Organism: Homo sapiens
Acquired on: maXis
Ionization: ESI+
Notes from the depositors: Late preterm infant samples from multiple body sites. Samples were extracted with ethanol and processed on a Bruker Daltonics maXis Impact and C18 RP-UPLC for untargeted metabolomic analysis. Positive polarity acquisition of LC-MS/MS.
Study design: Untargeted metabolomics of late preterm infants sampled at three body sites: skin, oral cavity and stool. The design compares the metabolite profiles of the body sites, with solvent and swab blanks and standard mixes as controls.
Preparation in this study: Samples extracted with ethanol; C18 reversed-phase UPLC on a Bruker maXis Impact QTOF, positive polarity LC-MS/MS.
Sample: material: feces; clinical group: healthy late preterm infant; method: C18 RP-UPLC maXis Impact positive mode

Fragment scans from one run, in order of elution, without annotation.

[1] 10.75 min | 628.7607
mz,intensity
628.766,100
625.033,4
622.416,4
621.418,7
563.380,10
505.335,5
496.834,5
496.341,5
467.304,6
447.290,11
409.264,10
389.252,8
380.244,4
331.207,5
261.137,3
233.176,4
204.092,5
186.124,5
161.081,3
117.092,5

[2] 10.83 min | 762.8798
mz,intensity
737.510,31
679.457,77
641.430,26
622.423,25
621.420,27
612.924,49
612.411,32
525.853,26
505.337,55
496.327,31
467.810,26
467.313,83
447.295,58
438.291,38
409.770,33
409.269,100
389.252,36
313.197,25
175.133,78
157.101,30
117.094,43
99.082,26

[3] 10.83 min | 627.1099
mz,intensity
625.032,11
624.035,100
623.422,3
623.033,10
560.023,6
542.009,8
541.005,3
479.986,3
447.300,4
438.784,3
409.773,2
409.269,3
389.251,3
331.959,2
117.960,3
117.090,5

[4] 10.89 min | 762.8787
mz,intensity
738.517,31
737.499,69
679.464,35
621.420,37
583.391,66
563.376,59
554.378,51
525.854,56
525.352,63
505.335,88
497.339,43
496.829,46
496.330,58
467.810,41
467.315,60
466.307,31
447.292,100
438.795,50
438.287,40
409.265,68
389.252,65
380.249,40
351.228,34
233.175,48
186.126,36
175.136,75
157.108,62
137.120,31
117.093,34
81.033,30

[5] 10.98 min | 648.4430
mz,intensity
648.445,100
621.426,5
583.385,3
563.378,7
554.378,3
525.349,3
505.331,5
496.329,6
467.813,3
467.314,3
447.289,4
438.288,6
437.278,2
410.273,2
409.267,9
390.258,3
389.250,7
380.241,3
371.241,4
351.226,5
338.107,10
337.105,37
322.208,3
247.047,3
233.172,4
232.116,4
207.108,3
203.095,3
175.134,4
174.073,3
117.090,4
115.076,3

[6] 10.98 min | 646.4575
mz,intensity
621.425,32
563.381,31
525.860,13
525.348,14
505.341,24
496.333,21
467.316,32
448.299,21
447.290,25
438.289,39
409.267,18
389.254,37
380.246,30
351.226,23
337.106,100
313.202,24
233.170,17
175.135,12
157.124,16
117.094,21
115.075,15

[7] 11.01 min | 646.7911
mz,intensity
621.419,16
563.369,11
554.884,12
554.365,10
525.352,10
505.331,16
496.339,9
467.308,24
447.294,21
438.286,18
409.268,17
390.249,12
389.248,25
380.250,16
338.110,9
337.104,100
233.175,11
233.112,11
232.117,11
215.146,10
204.088,15
186.127,11
175.135,20
174.070,12
157.100,15
117.961,9
117.092,26

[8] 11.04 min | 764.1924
mz,intensity
764.197,100
737.510,8
679.467,11
621.421,13
612.413,11
583.396,15
564.362,6
563.373,8
554.868,8
554.375,9
506.350,8
505.334,9
496.323,10
468.315,6
467.813,9
467.313,19
447.292,11
438.797,6
438.293,15
409.271,17
389.253,11
380.752,6
380.253,10
351.732,7
313.201,8
273.185,7
233.110,7
232.115,7
215.151,6
186.123,9
175.135,6
117.094,10
108.092,6
99.081,6

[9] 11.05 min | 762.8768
mz,intensity
737.498,49
679.469,54
621.424,45
583.401,27
563.380,100
561.358,29
554.870,38
554.387,40
526.355,27
525.857,29
525.351,65
496.830,32
496.335,57
467.811,54
467.314,57
447.290,58
438.282,29
409.763,52
409.267,63
380.237,36
371.240,26
351.224,26
233.177,38
175.136,30
157.120,28
117.092,69
99.082,33

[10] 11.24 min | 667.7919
mz,intensity
667.791,100
622.423,3
621.416,4
563.371,5
525.349,3
505.335,7
496.830,3
496.339,3
447.294,8
438.292,7
409.767,5
409.273,5
389.250,8
380.250,9
371.238,3
351.222,3
331.216,3
175.134,5
135.972,5
117.092,6
87.045,4

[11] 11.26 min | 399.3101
mz,intensity
399.309,100
397.190,5
347.995,5
199.076,5
177.980,6
133.974,8
117.958,9
116.970,5
115.965,27

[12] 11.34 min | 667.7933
mz,intensity
667.793,100
666.214,3
621.419,5
583.392,4
563.373,7
505.341,4
496.839,4
496.339,4
496.273,2
467.315,5
447.295,4
438.288,8
409.268,5
389.249,5
380.252,7
351.730,2
351.214,3
331.203,2
313.195,2
233.174,4
186.125,2
175.133,3
117.091,2
99.082,3

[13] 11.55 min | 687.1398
mz,intensity
687.140,100
679.463,6
621.430,3
563.377,7
554.377,5
525.844,3
525.355,5
524.345,3
506.347,3
505.337,5
496.342,4
467.307,5
447.293,5
438.293,7
409.265,5
389.252,6
380.249,5
117.094,4

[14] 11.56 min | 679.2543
mz,intensity
583.402,3
467.315,3
447.294,7
409.271,5
389.256,3
380.247,3
366.139,17
365.138,100
338.112,10
337.106,54

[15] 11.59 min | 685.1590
mz,intensity
680.468,60
679.456,48
622.414,31
621.418,47
563.378,88
525.862,35
505.340,60
503.316,32
496.334,61
467.816,33
467.312,41
447.294,100
438.288,77
429.283,42
409.776,37
409.266,87
389.253,87
380.244,49
371.241,45
365.135,31
351.729,36
342.226,34
273.196,30
233.180,39
215.145,30
186.125,59
175.134,40
157.122,51
137.108,38
117.092,51
81.032,30

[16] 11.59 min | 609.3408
mz,intensity
609.340,100
115.965,4

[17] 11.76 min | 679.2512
mz,intensity
677.342,4
676.585,4
367.142,4
366.139,34
365.137,100
338.102,10
337.105,52
282.274,4
264.270,12

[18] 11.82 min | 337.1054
mz,intensity
337.105,100
335.182,11

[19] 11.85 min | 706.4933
mz,intensity
706.487,100
621.420,4
525.357,5
409.775,4
366.138,17
365.135,75
351.222,6
186.122,5
157.105,4

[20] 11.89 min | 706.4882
mz,intensity
706.487,100
679.460,4
505.340,5
496.829,4
496.332,5
467.813,3
447.290,8
438.786,3
438.294,5
409.262,9
380.253,6
366.141,9
365.137,63
313.207,3

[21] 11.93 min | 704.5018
mz,intensity
612.420,7
583.387,8
505.332,12
496.333,9
467.818,8
467.310,8
447.283,9
438.290,16
409.269,13
389.258,7
380.244,14
371.241,7
366.142,14
365.135,100
351.233,7
273.186,10
215.144,11
117.093,10

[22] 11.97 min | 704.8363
mz,intensity
641.436,7
621.423,13
563.384,10
505.326,14
496.330,8
467.309,13
447.294,10
438.795,8
438.285,8
409.773,10
371.242,7
366.141,20
365.136,100
157.121,10
